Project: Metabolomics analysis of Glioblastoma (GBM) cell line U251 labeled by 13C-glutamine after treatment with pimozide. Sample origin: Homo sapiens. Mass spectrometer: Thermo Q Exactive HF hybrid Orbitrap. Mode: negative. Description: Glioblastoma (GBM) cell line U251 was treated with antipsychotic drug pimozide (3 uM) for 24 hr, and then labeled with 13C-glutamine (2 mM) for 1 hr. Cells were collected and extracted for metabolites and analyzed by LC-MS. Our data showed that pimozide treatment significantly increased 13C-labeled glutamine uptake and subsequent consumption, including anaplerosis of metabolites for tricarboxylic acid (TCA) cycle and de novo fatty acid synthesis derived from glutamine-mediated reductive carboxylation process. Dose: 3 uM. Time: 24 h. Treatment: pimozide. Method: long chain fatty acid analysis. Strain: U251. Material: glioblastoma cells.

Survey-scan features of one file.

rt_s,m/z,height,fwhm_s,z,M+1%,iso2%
746,390.252,2.5e5,4,1,15,-
746,690.311,1.4e5,3,1,65,-
746,691.655,9.5e4,8,-,-,-
746,539.317,9.6e4,2,-,-,-
746,700.383,1.2e5,2,-,-,-
746,564.295,1.1e5,3,-,-,-
746,602.328,6.8e5,10,-,-,-
746,593.340,9.3e4,2,-,-,-
747,551.281,1.2e5,2,-,-,-
747,478.295,2.5e5,3,-,-,-
747,550.277,3.2e5,5,-,-,-
747,466.330,3.0e5,3,1,30,-
747,603.333,1.5e5,7,-,-,-
747,520.304,2.3e5,5,-,-,-
747,438.199,1.2e5,2,-,-,-
748,397.260,1.3e5,3,1,24,-
748,681.326,5.8e5,8,-,-,-
748,615.318,2.1e5,10,-,-,-
748,505.355,2.1e5,3,-,-,-
748,411.275,1.2e5,3,-,-,-
748,697.247,1.5e5,3,1,43,-
748,519.370,4.2e5,3,1,37,-
748,597.306,6.2e5,13,-,-,-
748,667.309,4.9e5,11,1,34,-
748,682.329,2.2e5,6,1,17,-
748,216.854,1.9e5,8,-,-,-
748,579.204,1.8e5,7,1,38,-
748,303.200,1.3e5,3,-,-,-
749,436.253,1.3e5,4,-,-,-
749,315.255,1.6e5,4,1,16,-
749,323.145,1.0e5,3,-,-,-
749,389.095,2.4e5,3,1,28,-
749,464.315,2.9e5,3,-,-,-
749,606.378,1.3e5,2,-,-,-
750,372.989,9.2e4,7,-,-,-
750,398.328,1.3e5,5,-,-,-
750,461.327,5.9e5,3,1,32,-
750,475.343,1.9e5,3,1,36,-
750,437.267,9.3e4,11,-,-,-
750,307.195,6.4e5,12,-,-,-
